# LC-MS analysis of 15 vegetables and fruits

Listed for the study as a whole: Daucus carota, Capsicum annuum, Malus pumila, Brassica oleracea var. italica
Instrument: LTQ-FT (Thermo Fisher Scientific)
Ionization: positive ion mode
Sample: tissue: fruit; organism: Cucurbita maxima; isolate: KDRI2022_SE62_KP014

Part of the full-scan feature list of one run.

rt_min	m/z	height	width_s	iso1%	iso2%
37.65	311.112	6.3e3	15	-	-
37.65	320.124	6.0e3	12	-	-
37.65	268.117	5.5e3	16	-	-
37.69	708.344	2.8e4	15	30	-
37.69	545.258	2.5e4	15	-	-
37.69	410.238	1.1e4	18	-	-
37.69	516.313	8.3e3	12	-	-
37.69	393.151	8.0e3	18	-	-
37.69	448.182	7.2e3	12	-	-
37.69	387.092	4.7e3	21	-	-
37.69	839.158	4.3e3	37	-	-
37.74	652.227	1.7e4	15	-	-
37.74	388.253	9.4e3	18	-	-
37.74	416.285	7.6e3	15	-	-
37.79	387.201	4.1e4	16	21	-
37.79	562.285	3.5e4	16	-	-
37.79	383.206	3.2e4	22	-	-
37.79	365.195	2.1e4	16	-	-
37.79	432.259	1.4e4	18	-	-
37.79	662.214	9.5e3	16	-	-
37.79	404.227	6.5e3	16	-	-
37.85	719.296	2.7e4	13	-	-
37.85	486.214	8.7e3	13	-	-
37.85	363.118	7.8e3	48	-	-
37.85	339.109	3.5e3	21	-	-
37.90	349.089	3.5e4	24	12	-
37.90	445.160	2.6e4	15	-	-
37.90	372.164	2.1e4	24	25	-
37.90	365.063	1.8e4	21	-	-
37.90	327.107	1.6e4	41	-	-
37.90	293.116	1.5e4	18	-	-
37.90	461.136	1.4e4	21	-	-
37.90	206.081	1.1e4	21	-	-
37.90	744.341	1.0e4	12	-	-
37.90	165.054	9.2e3	21	-	-
37.90	370.150	6.4e3	18	-	-
37.90	421.045	6.2e3	18	-	-
37.90	397.071	5.7e3	13	-	-
37.95	355.171	3.2e4	18	-	-
37.95	486.686	1.7e4	14	53	-
37.95	670.232	1.2e4	16	37	-
37.95	657.310	9.1e3	21	-	-
37.95	691.160	7.1e3	19	-	-
37.95	331.321	2.9e3	23	-	-
38.00	843.331	8.7e3	21	-	-
38.00	530.217	7.5e3	14	-	-
38.05	531.279	4.3e4	17	32	-
38.05	548.306	2.5e4	17	-	-
38.05	521.202	2.4e4	17	-	-
38.05	471.126	2.2e4	17	-	-
38.05	351.216	2.1e4	13	-	-
38.05	684.867	1.9e4	19	87	-
38.05	513.268	1.5e4	17	-	-
38.05	556.238	1.3e4	20	-	-
38.05	333.205	7.9e3	10	-	-
38.05	584.257	4.2e3	11	-	-
38.08	549.219	7.5e3	16	-	-
38.12	406.207	9.8e3	11	-	-
38.18	508.221	6.0e3	112	-	-
38.18	611.601	5.1e3	37	-	-
38.18	526.227	4.4e3	46	-	-
38.23	269.092	1.1e4	23	-	-
38.23	618.162	7.0e3	11	-	-
38.23	505.275	6.8e3	23	-	-
38.23	751.766	6.0e3	38	-	-
38.23	562.076	4.6e3	21	-	-
38.27	855.324	3.9e4	23	44	-
38.27	517.100	3.4e4	21	26	-
38.27	644.232	3.3e4	11	64	-
38.27	460.217	2.4e4	21	22	-
38.27	436.149	2.4e4	18	49	-
38.27	652.219	2.4e4	14	74	-
38.27	487.138	2.0e4	18	-	-
38.27	860.302	2.0e4	14	-	-
38.27	673.219	1.9e4	132	-	-
38.27	833.345	1.9e4	14	54	-
38.27	619.167	1.9e4	14	-	-
38.27	675.749	1.8e4	37	-	-
38.27	877.313	1.7e4	15	-	-
38.27	375.144	1.6e4	11	-	-
38.27	589.206	1.5e4	18	-	-
38.27	612.644	1.5e4	111	-	-
38.27	579.229	1.4e4	11	-	-
38.27	516.093	1.3e4	18	-	-
38.27	748.641	1.3e4	64	-	-
38.27	393.654	1.2e4	11	-	-
38.27	729.233	1.0e4	14	-	-
38.27	491.190	8.9e3	15	-	-
38.27	967.416	8.9e3	67	-	-
38.27	444.134	8.4e3	14	-	-
38.27	615.791	8.0e3	35	-	-
38.27	690.372	7.9e3	26	-	-
38.27	846.067	7.2e3	59	-	-
38.27	487.228	6.8e3	18	-	-
38.32	428.249	4.2e4	17	-	-
38.32	435.148	3.4e4	17	-	-
38.32	476.212	2.3e4	21	-	-
38.32	448.217	1.6e4	23	-	-
38.32	843.320	1.2e4	11	66	-
38.32	601.739	1.1e4	11	-	-
38.32	398.202	1.0e4	17	-	-
38.32	480.207	9.9e3	17	-	-
38.32	505.181	8.7e3	11	-	-
38.32	444.243	6.3e3	17	-	-
38.32	1120.599	6.3e3	97	-	-
38.32	436.102	5.4e3	11	-	-
38.32	434.141	4.2e3	15	-	-
38.32	456.242	3.9e3	26	-	-
38.37	821.341	3.5e4	17	46	-
38.37	405.173	1.3e4	17	-	-
38.37	650.148	6.5e3	18	-	-
38.46	334.139	4.0e4	17	-	-
38.46	568.296	3.2e4	14	-	-
38.46	349.128	3.1e4	20	26	-
38.46	367.138	1.0e4	14	-	-
38.46	365.195	5.0e3	17	-	-
38.51	521.201	4.9e4	17	27	-
38.51	545.259	3.4e4	17	32	-
38.51	556.238	2.9e4	17	-	-
38.51	561.193	1.2e4	19	-	-
38.51	383.206	9.4e3	14	-	-
38.51	344.133	8.5e3	17	-	-
38.55	562.248	3.1e4	12	-	-
38.55	530.216	2.9e4	18	25	-
38.55	406.243	2.8e4	15	-	-
38.55	434.274	2.3e4	18	22	-
38.55	291.173	1.1e4	15	-	-
38.55	261.087	8.2e3	18	-	-
38.55	225.148	7.1e3	19	-	-
38.55	389.217	6.8e3	11	-	-
38.55	331.323	3.7e3	42	-	-
38.60	635.252	4.1e4	12	-	-
38.60	289.164	3.7e4	12	-	-
38.60	451.217	2.2e4	12	-	-
38.60	651.225	1.7e4	15	-	-
38.60	404.155	1.0e4	15	-	-
38.60	345.143	5.6e3	29	-	-
38.65	789.419	4.7e4	10	-	-
38.65	789.751	3.0e4	13	-	-
38.65	443.152	9.5e3	13	-	-
38.65	432.186	5.1e3	22	-	-
38.71	333.205	4.8e4	19	21	-
38.71	513.269	3.3e4	13	-	-
38.71	495.258	3.3e4	16	29	-
38.71	385.222	3.0e4	17	-	-
38.71	708.345	2.4e4	13	37	-
38.71	530.296	2.1e4	17	-	-
38.71	351.216	1.9e4	16	-	-
38.71	541.189	1.1e4	14	-	-
38.71	337.139	1.1e4	28	-	-
38.71	189.127	1.0e4	22	-	-
38.71	339.106	9.5e3	29	-	-
38.71	617.340	7.0e3	19	-	-
38.71	409.128	5.6e3	16	-	-
38.71	374.231	5.4e3	18	-	-
38.76	349.201	2.3e4	17	-	-
38.76	536.232	2.0e4	17	-	-
38.76	673.304	1.7e4	19	-	-
38.76	557.162	1.3e4	19	-	-
38.76	564.265	1.2e4	21	-	-
38.76	374.144	7.0e3	22	-	-
38.76	392.286	5.7e3	36	-	-
38.82	1144.552	9.8e3	14	-	-
38.88	391.196	2.0e4	20	-	-
38.88	436.254	8.0e3	15	-	-
38.95	700.353	1.6e4	16	-	-
38.95	464.214	6.2e3	16	-	-
39.01	400.217	3.9e4	24	-	-
39.01	462.190	1.4e4	16	-	-
39.01	415.254	1.1e4	13	-	-
39.09	762.275	6.1e3	20	-	-
39.16	439.217	1.0e4	23	-	-
39.16	751.778	8.9e3	31	-	-
39.16	845.338	7.6e3	35	-	-
39.22	481.139	3.6e4	27	-	-
39.22	677.018	3.1e4	40	-	-
39.22	607.258	2.5e4	14	-	-
39.22	475.301	2.1e4	30	27	-
39.22	843.092	2.0e4	40	-	-
39.22	800.356	1.9e4	19	-	-
39.22	748.638	1.8e4	30	-	-
39.22	964.824	1.5e4	52	-	-
39.22	610.564	1.3e4	54	-	-
39.22	487.126	1.2e4	15	-	-
39.22	387.145	1.0e4	14	-	-
39.22	847.064	9.6e3	27	-	-
39.22	1120.610	9.0e3	43	-	-
39.22	959.677	8.6e3	27	-	-
39.22	387.116	5.9e3	14	-	-
39.22	387.130	5.7e3	23	-	-
39.22	387.295	4.5e3	18	-	-
39.28	430.243	4.5e4	22	17	-
39.28	826.303	4.4e4	14	-	-
39.28	817.364	2.7e4	14	-	-
39.28	675.748	2.7e4	41	-	-
39.28	248.164	2.5e4	14	-	-
39.28	457.164	2.1e4	18	-	-
39.28	406.175	2.1e4	14	-	-
39.28	614.738	2.1e4	52	-	-
39.28	418.244	2.0e4	31	-	-
